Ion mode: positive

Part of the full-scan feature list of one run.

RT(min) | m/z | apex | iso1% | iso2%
0.95 | 261.037 | 5.7e1 | - | -
0.95 | 1189.422 | 4.4e1 | - | -
0.95 | 945.264 | 3.1e1 | - | -
0.95 | 305.131 | 2.2e1 | - | -
0.96 | 558.077 | 6.5e1 | - | -
0.96 | 783.207 | 6.4e1 | - | -
0.96 | 279.044 | 6.4e1 | - | -
0.96 | 1032.295 | 5.6e1 | - | -
0.96 | 136.058 | 4.4e1 | - | -
0.96 | 740.159 | 3.7e1 | - | -
0.96 | 631.141 | 2.8e1 | - | -
0.96 | 204.090 | 2.3e1 | - | -
0.96 | 383.731 | 2.0e1 | - | -
0.96 | 775.134 | 3.2e1 | - | -
0.96 | 1409.405 | 2.9e1 | - | -
0.96 | 456.039 | 1.6e1 | - | -
0.97 | 776.115 | 6.7e1 | - | -
0.97 | 859.118 | 6.1e1 | - | -
0.97 | 837.119 | 5.5e1 | - | -
0.97 | 1141.232 | 2.5e1 | - | -
0.99 | 874.079 | 2.5e1 | - | -
0.99 | 102.050 | 1.9e1 | - | -
1.00 | 530.054 | 1.9e1 | - | -
1.00 | 264.009 | 1.7e1 | - | -
1.01 | 463.072 | 1.8e1 | - | -
1.01 | 460.202 | 6.3e1 | - | -
1.03 | 275.993 | 4.3e1 | - | -
1.05 | 138.057 | 1.7e1 | - | -
1.05 | 115.038 | 8.1e0 | - | -
1.06 | 157.010 | 1.8e1 | - | -
1.07 | 134.047 | 1.9e1 | - | -
1.07 | 106.046 | 1.2e1 | - | -
1.08 | 348.067 | 3.2e1 | - | -
1.09 | 321.968 | 2.9e1 | - | -
1.09 | 205.952 | 2.5e1 | - | -
1.11 | 322.969 | 3.6e1 | - | -
1.11 | 261.042 | 1.7e1 | - | -
1.11 | 210.937 | 1.4e1 | - | -
1.11 | 393.988 | 1.2e1 | - | -
1.12 | 324.963 | 2.1e1 | - | -
1.12 | 259.968 | 1.4e1 | - | -
1.14 | 362.991 | 3.0e1 | - | -
1.14 | 139.037 | 1.3e1 | - | -
1.15 | 325.043 | 3.6e1 | - | -
1.15 | 147.074 | 2.2e1 | - | -
1.15 | 495.013 | 1.7e1 | - | -
1.15 | 127.040 | 1.1e1 | - | -
1.17 | 115.038 | 8.1e0 | - | -
1.18 | 130.967 | 2.3e1 | - | -
1.18 | 138.057 | 9.5e0 | - | -
1.18 | 145.934 | 9.1e0 | - | -
1.20 | 495.012 | 1.6e1 | - | -
1.20 | 514.130 | 1.5e1 | - | -
1.20 | 738.163 | 9.1e0 | - | -
1.21 | 275.990 | 4.1e1 | - | -
1.22 | 158.960 | 2.5e1 | - | -
1.23 | 141.959 | 4.2e1 | - | -
1.23 | 397.038 | 1.8e1 | - | -
1.24 | 152.060 | 2.0e1 | - | -
1.24 | 127.039 | 1.8e1 | - | -
1.25 | 152.056 | 2.8e1 | - | -
1.29 | 136.059 | 4.3e1 | - | -
1.30 | 386.028 | 1.9e1 | - | -
1.30 | 173.089 | 1.9e1 | - | -
1.31 | 161.091 | 6.1e1 | - | -
1.31 | 127.038 | 1.7e1 | - | -
1.31 | 115.045 | 1.3e1 | - | -
1.32 | 124.035 | 2.9e1 | - | -
1.33 | 128.950 | 3.1e1 | - | -
1.33 | 104.108 | 2.5e1 | - | -
1.33 | 114.973 | 1.0e1 | - | -
1.34 | 130.964 | 2.7e1 | - | -
1.34 | 147.072 | 1.3e1 | - | -
1.34 | 382.076 | 1.2e1 | - | -
1.36 | 158.963 | 3.5e1 | - | -
1.36 | 175.023 | 1.9e1 | - | -
1.37 | 465.964 | 2.2e1 | - | -
1.39 | 209.029 | 1.1e1 | - | -
1.39 | 114.971 | 9.1e0 | - | -
1.40 | 104.105 | 1.7e1 | - | -
1.40 | 467.978 | 1.0e1 | - | -
1.40 | 141.959 | 4.5e1 | - | -
1.40 | 469.954 | 2.5e1 | - | -
1.41 | 435.959 | 3.0e1 | - | -
1.41 | 268.961 | 1.8e1 | - | -
1.43 | 123.051 | 1.6e1 | - | -
1.44 | 104.052 | 3.3e1 | - | -
1.44 | 287.963 | 1.2e1 | - | -
1.46 | 348.069 | 3.6e1 | - | -
1.46 | 128.953 | 2.4e1 | - | -
1.47 | 461.967 | 2.8e1 | - | -
1.48 | 405.974 | 6.4e1 | - | -
1.48 | 141.016 | 5.1e1 | - | -
1.48 | 222.057 | 4.8e1 | - | -
1.48 | 104.105 | 1.2e1 | - | -
1.48 | 392.967 | 1.1e1 | - | -
1.49 | 113.022 | 6.3e1 | - | -
1.49 | 450.978 | 6.1e1 | - | -
1.49 | 227.014 | 5.5e1 | - | -
1.49 | 143.035 | 5.4e1 | - | -
1.49 | 125.022 | 5.1e1 | - | -
1.49 | 223.068 | 1.4e1 | - | -
1.50 | 175.021 | 4.0e1 | - | -
1.50 | 247.129 | 3.4e1 | - | -
1.50 | 338.177 | 3.4e1 | - | -
1.50 | 431.944 | 1.1e1 | - | -
1.50 | 589.060 | 1.1e1 | - | -
1.51 | 111.006 | 6.7e1 | - | -
1.51 | 157.013 | 6.3e1 | - | -
1.51 | 215.014 | 5.0e1 | - | -
1.51 | 433.967 | 1.7e1 | - | -
1.51 | 407.997 | 8.1e0 | - | -
1.51 | 201.953 | 2.6e1 | - | -
1.51 | 684.922 | 8.1e0 | - | -
1.52 | 125.025 | 1.3e1 | - | -
1.53 | 229.152 | 5.0e1 | - | -
1.55 | 346.116 | 2.3e1 | - | -
1.55 | 148.061 | 1.2e1 | - | -
1.56 | 188.096 | 1.4e1 | - | -
1.57 | 128.954 | 2.7e1 | - | -
1.60 | 114.968 | 1.0e1 | - | -
1.62 | 275.991 | 1.0e1 | - | -
1.62 | 129.017 | 1.9e1 | - | -
1.62 | 112.958 | 8.9e0 | - | -
1.63 | 170.078 | 2.1e1 | - | -
1.64 | 211.964 | 2.2e1 | - | -
1.64 | 281.047 | 1.1e1 | - | -
1.65 | 141.958 | 5.8e1 | - | -
1.65 | 514.139 | 1.1e1 | - | -
1.67 | 524.201 | 1.3e1 | - | -
1.68 | 104.111 | 9.1e0 | - | -
1.69 | 158.960 | 4.6e1 | - | -
1.69 | 121.063 | 2.5e1 | - | -
1.70 | 127.031 | 1.0e1 | - | -
1.71 | 141.959 | 5.5e1 | - | -
1.72 | 349.957 | 8.1e0 | - | -
1.73 | 163.095 | 9.1e0 | - | -
1.73 | 114.976 | 1.0e1 | - | -
1.74 | 643.176 | 3.8e1 | - | -
1.74 | 145.933 | 1.8e1 | - | -
1.74 | 323.077 | 1.5e1 | - | -
1.74 | 143.033 | 1.3e1 | - | -
1.74 | 147.040 | 1.3e1 | - | -
1.75 | 113.965 | 2.4e1 | - | -
1.76 | 141.958 | 5.9e1 | - | -
1.77 | 158.962 | 5.7e1 | - | -
1.78 | 135.944 | 1.2e1 | - | -
1.79 | 113.963 | 3.0e1 | - | -
1.79 | 148.061 | 1.4e1 | - | -
1.80 | 696.082 | 3.1e1 | - | -
1.80 | 568.138 | 1.1e1 | - | -
1.81 | 130.049 | 6.3e1 | - | -
1.81 | 516.131 | 1.4e1 | - | -
1.81 | 539.117 | 1.0e1 | - | -
1.82 | 337.086 | 1.0e1 | - | -
1.85 | 145.016 | 1.7e1 | - | -
1.86 | 184.969 | 1.1e1 | - | -
1.87 | 538.110 | 4.9e1 | - | -
1.87 | 308.576 | 2.2e1 | - | -
1.88 | 119.050 | 4.5e1 | - | -
1.88 | 486.112 | 2.6e1 | - | -
1.88 | 218.959 | 1.3e1 | - | -
1.88 | 348.058 | 1.1e1 | - | -
1.89 | 269.158 | 4.8e1 | - | -
1.89 | 189.953 | 4.2e1 | - | -
1.90 | 229.153 | 3.3e1 | - | -
1.90 | 213.973 | 2.5e1 | - | -
1.92 | 170.039 | 6.9e1 | - | -
1.92 | 142.053 | 3.0e1 | - | -
1.94 | 141.959 | 4.1e1 | - | -
1.94 | 205.033 | 3.6e1 | - | -
1.94 | 188.058 | 1.6e1 | - | -
1.99 | 270.102 | 4.3e1 | - | -
1.99 | 186.957 | 1.9e1 | - | -
2.00 | 307.082 | 2.2e1 | - | -
2.00 | 158.962 | 6.9e1 | - | -
2.00 | 311.120 | 1.4e1 | - | -
2.00 | 143.954 | 1.3e1 | - | -
2.00 | 650.206 | 1.0e1 | - | -
2.01 | 114.968 | 1.7e1 | - | -
2.02 | 145.935 | 1.2e1 | - | -
2.03 | 116.071 | 1.6e1 | - | -
2.03 | 112.966 | 8.2e0 | - | -
2.04 | 116.067 | 1.5e1 | - | -
2.05 | 284.097 | 6.4e1 | - | -
2.05 | 133.105 | 6.2e1 | - | -
2.10 | 117.934 | 1.8e1 | - | -
2.10 | 395.196 | 1.5e1 | - | -
2.10 | 158.003 | 1.3e1 | - | -
2.11 | 261.146 | 2.7e1 | - | -
2.11 | 136.065 | 8.1e0 | - | -
2.12 | 347.111 | 1.4e1 | - | -
2.15 | 111.976 | 8.1e0 | - | -
2.16 | 117.930 | 1.3e1 | - | -
2.16 | 151.037 | 1.2e1 | - | -
2.21 | 141.957 | 5.1e1 | - | -
2.22 | 159.972 | 9.1e0 | - | -
2.23 | 112.950 | 1.0e1 | - | -
2.23 | 100.507 | 9.1e0 | - | -
2.27 | 151.095 | 1.4e1 | - | -
